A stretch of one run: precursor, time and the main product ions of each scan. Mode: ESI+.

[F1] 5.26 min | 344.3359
308.295/100
163.073/20
309.294/20
278.281/18
164.077/12
326.307/12
105.035/10
106.035/9
240.233/9
306.277/7
235.083/6
242.257/6
195.115/6
190.961/6
291.265/6
311.225/6
136.081/5
188.155/5
195.173/5
237.222/5
99.080/5
123.069/5
276.262/5
279.289/5

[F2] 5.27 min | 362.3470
344.314/100
163.076/79
105.035/55
345.312/53
164.080/42
308.289/42
360.347/38
123.119/25
128.081/25
233.957/25
121.095/24
252.107/24
158.127/23
190.113/23
228.101/23
159.109/22
305.194/22
312.310/22
326.307/22
327.244/22
360.216/22
203.141/21
227.222/21
243.093/21
344.226/21
279.267/16
345.249/15

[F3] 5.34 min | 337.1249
335.220/100
335.181/27
210.968/23
96.993/22
243.141/21
109.099/20
246.157/20
277.053/19
203.144/18
249.899/18
251.123/18
300.888/18

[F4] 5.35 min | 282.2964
264.270/100
252.265/89
244.050/69
275.137/69
117.088/63
164.919/63
201.191/63
181.080/60
199.177/57
239.118/57
261.036/57
267.196/57
109.101/54
135.111/54
139.083/54
167.173/54
175.111/54
163.144/51

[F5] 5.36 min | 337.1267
335.220/100
105.034/34
205.081/33
257.250/33
163.109/32
225.096/32
95.016/28
275.186/28
135.097/26
206.159/26
256.100/25

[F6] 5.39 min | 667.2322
353.078/100
355.078/22
354.079/21
351.186/7
353.229/4
352.124/4
200.982/4
224.008/4
225.152/4
227.060/4
251.003/4
257.084/4
268.118/4
354.658/4
105.061/3
342.075/3
149.059/3
173.099/3
238.998/3
351.251/3
110.069/3
177.129/3
209.112/3
233.182/3
235.117/3
237.128/3
283.185/3
301.109/3

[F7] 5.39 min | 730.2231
434.077/100
416.065/72
417.070/33
149.060/32
105.033/23
435.084/23
413.275/13
197.011/12
227.129/11
215.021/11
573.314/11
133.088/10
137.097/10
418.187/10
419.239/10
438.068/10
117.090/10
177.113/10
175.113/9
178.051/9
180.014/9
284.073/9
307.145/9
312.032/9
487.267/9
128.065/9
135.116/9
281.141/9

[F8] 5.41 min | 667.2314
353.078/100
354.081/26
355.081/11
337.098/7
383.221/6
149.057/6
283.129/4
522.905/4
511.659/4
220.077/4
509.247/4
105.036/4
266.165/4
293.087/4
315.056/4
338.108/4
221.137/4
283.092/4
482.264/4
483.142/4
133.088/3
535.261/3
613.069/3
108.066/3
169.047/3
195.076/3
353.193/3
377.162/3

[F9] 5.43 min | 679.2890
365.136/100
337.105/62
367.144/16
338.105/16
366.138/16
271.217/10
175.116/10
199.121/9
303.161/9
562.706/9
572.401/9
645.398/9
161.126/8
221.158/8
316.123/8
363.185/8
568.043/8
642.467/8
665.380/8
243.153/7
246.997/7
450.796/7
490.362/7
365.230/7
365.961/7
423.240/7
339.116/6
677.430/5

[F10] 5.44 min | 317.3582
149.059/100
105.034/17
150.063/16
106.038/3
279.235/3
212.093/3

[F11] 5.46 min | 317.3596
149.060/100
105.033/18
150.064/14
263.236/6
151.066/4
167.178/4
219.208/4
279.228/3
245.221/3
253.250/2
261.216/2
153.093/2
187.145/2
179.188/2
196.044/2
150.170/2
201.157/2
205.167/2
207.179/2
106.084/2
123.081/2
124.124/2
135.079/2
141.097/2
151.151/2
161.134/2
247.085/2

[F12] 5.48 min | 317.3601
149.059/100
105.035/22
150.063/18
263.235/10
153.130/6
125.134/5
141.163/5
193.161/5
261.219/5
281.246/5
245.226/4
135.117/4
253.251/4
179.180/4
279.251/4
189.113/4
106.037/3
121.099/3
162.135/3
163.152/3
264.258/3
141.958/3
246.235/3
125.096/3
137.092/3
147.118/3
167.141/3
169.125/3

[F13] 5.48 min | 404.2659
191.107/100
237.147/72
107.049/34
135.079/26
238.154/25
192.110/22
95.049/14
341.131/13
377.119/10
193.121/9
326.080/8
239.151/8
289.138/8
369.207/8
195.918/7
196.091/7
259.140/7
142.995/7
159.111/7
207.142/7
227.140/7
284.096/7
338.097/7
359.144/7
104.077/6
295.160/6
95.086/6
105.034/6

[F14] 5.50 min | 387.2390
191.106/100
237.148/42
341.127/23
192.110/12
369.275/12
371.181/12
238.154/11
159.073/8
173.096/8
372.187/8
305.108/7
342.131/7
107.051/6
145.064/6
369.215/5
132.098/5
324.125/5
147.078/5
359.149/4
385.315/4
105.070/4
281.244/4
282.286/4
306.107/4
344.329/4
160.076/4
211.201/4
385.272/4

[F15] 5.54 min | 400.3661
281.248/100
282.251/20
159.077/17
382.270/10
113.965/9
381.272/9
211.931/8
133.088/7
99.045/7
193.917/7
160.083/7
371.186/7
177.105/6
283.252/6
105.037/6
175.153/6
247.178/6
259.212/6
300.157/6
345.189/6
381.196/6
398.320/6
163.077/5

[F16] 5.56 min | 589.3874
289.144/100
290.144/19
399.233/16
416.238/15
552.325/13
397.212/13
229.138/12
385.270/12
587.362/12
387.236/10
321.676/10
381.225/10
569.327/10
307.164/9
263.245/9
551.319/9
149.097/9
311.127/8
189.113/8
259.129/8
461.193/8
570.328/8
170.057/7
205.118/7
289.257/7
365.227/7
398.229/7
411.264/7

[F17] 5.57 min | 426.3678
409.317/100
410.320/38
424.342/33
341.131/25
133.086/20
364.149/20
215.203/16
259.231/16
283.173/15
323.116/14
365.289/14
177.113/13
359.139/13
306.248/11
239.149/11
171.171/10
175.096/8
159.141/8
261.149/8
342.131/8
221.135/7
91.053/7
142.147/7
178.121/7
230.153/7
354.175/7
401.158/7
424.244/7

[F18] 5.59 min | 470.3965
453.342/100
215.198/22
133.085/18
177.111/16
221.139/14
327.202/14
409.315/13
171.170/12
454.345/11
259.226/10
260.228/7
455.349/6
283.174/6
127.152/5
281.245/5
303.267/5
149.134/4
240.149/4
266.164/4
319.181/4
414.759/4
468.799/4
131.070/4
187.142/4
237.286/4
260.173/4
265.164/4
298.194/4

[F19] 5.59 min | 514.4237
497.369/100
498.371/35
371.224/33
133.087/27
177.114/24
259.229/22
215.199/18
221.141/13
260.231/13
263.237/12
475.378/11
163.147/10
287.208/9
435.906/9
499.375/9
144.079/9
272.210/9
499.793/9
141.113/8
245.226/8
347.280/8
480.345/8
167.107/8
216.214/8
277.252/8
307.232/8
341.241/8
429.265/8

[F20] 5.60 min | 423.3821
320.295/100
321.298/23
409.313/5
322.299/4
320.358/3
421.288/3
131.047/3
130.005/3
95.088/3
121.093/3
139.111/3
165.070/3
319.952/3
378.167/3
166.167/3
243.833/3
163.076/3
305.247/3
91.054/2
144.093/2
157.101/2
190.950/2
269.194/2
377.189/2
385.262/2
221.139/2
306.247/2

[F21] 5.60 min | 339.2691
337.104/100
133.087/10
256.088/9
320.160/9
337.238/8
181.123/8
249.217/8
306.149/8
105.069/8
135.079/8
186.028/8
194.014/8
325.208/8
161.091/7
257.247/7
305.107/5

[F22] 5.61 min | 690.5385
673.471/100
215.201/41
133.087/28
259.227/28
117.092/27
136.915/26
674.476/26
309.195/22
408.277/21
287.177/20
338.112/20
586.423/20
308.167/18
347.891/18
185.089/17
687.709/17
671.448/16
241.152/16
291.194/16
335.831/16
365.126/16
485.321/16
107.082/15
175.095/15
277.179/15
300.057/15
335.204/15
348.195/15

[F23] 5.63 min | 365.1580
363.156/100
305.103/4
117.071/4
301.133/3
307.138/3
199.148/3
199.177/3
323.107/3
121.100/3
243.103/3
327.204/3
349.105/3
363.242/3
325.140/3
331.190/3
347.250/3
221.114/3
359.146/3

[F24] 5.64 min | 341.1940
191.106/100
163.076/29
192.109/23
133.065/19
325.140/19
173.096/14
161.098/12
135.080/12
107.048/9
131.050/9
326.147/7
105.033/7
105.070/7
240.230/6
117.068/6
174.098/6
134.067/6
115.051/6
119.085/6
235.211/5
339.105/5
130.077/4
252.119/4
103.055/4
163.116/4
144.062/4
153.024/4
182.061/4

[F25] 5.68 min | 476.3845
205.131/100
215.127/58
199.134/53
334.221/53
289.226/50
318.227/23
218.138/19
206.135/16
101.082/15
214.181/15
283.264/11
171.135/11
290.229/11
319.229/10
317.222/9
260.179/8
288.218/8
232.155/8
433.374/7
165.036/7
200.138/7
248.180/7
416.286/7
421.133/7
110.105/7
176.125/7
177.113/7
211.167/7

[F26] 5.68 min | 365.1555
363.155/100
363.269/75
209.113/51
363.106/45
267.163/43
313.822/43
232.142/42
321.155/42
148.067/40
180.177/40
243.200/40
333.136/40
221.193/38
362.236/34

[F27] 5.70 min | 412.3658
307.260/100
308.264/62
114.092/32
279.238/32
147.937/31
371.213/31
353.371/28
400.227/28
152.069/27
185.045/27
186.077/27
291.170/27
410.300/26
132.102/24
312.299/24
322.068/24
374.133/24
255.167/23
355.110/21

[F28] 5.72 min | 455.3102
266.109/100
453.354/28
453.309/17
313.270/17
430.102/17
268.177/16
267.115/16
119.089/15
227.096/15
357.126/15
125.983/14
280.975/14
308.121/13
200.000/13
397.134/13
399.248/13
175.085/12
244.081/12
255.903/12
375.234/12
223.131/12
255.150/12
263.157/12
278.023/12
296.209/12
383.299/12
446.228/12
177.166/11

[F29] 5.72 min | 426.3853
307.264/100
308.264/20
95.086/17
309.269/15
133.099/13
161.134/9
419.233/8
373.176/7
91.054/7
178.938/7
235.077/7
135.116/6
153.085/6
155.109/6
195.007/6
123.024/6
300.254/6

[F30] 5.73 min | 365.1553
363.155/100
234.191/96
363.288/96
225.152/79
313.178/79
151.114/71
160.983/71
165.128/71
251.051/71
363.248/61
311.257/57

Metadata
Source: Homo sapiens
Mass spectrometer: maXis
Material: skin swab
Data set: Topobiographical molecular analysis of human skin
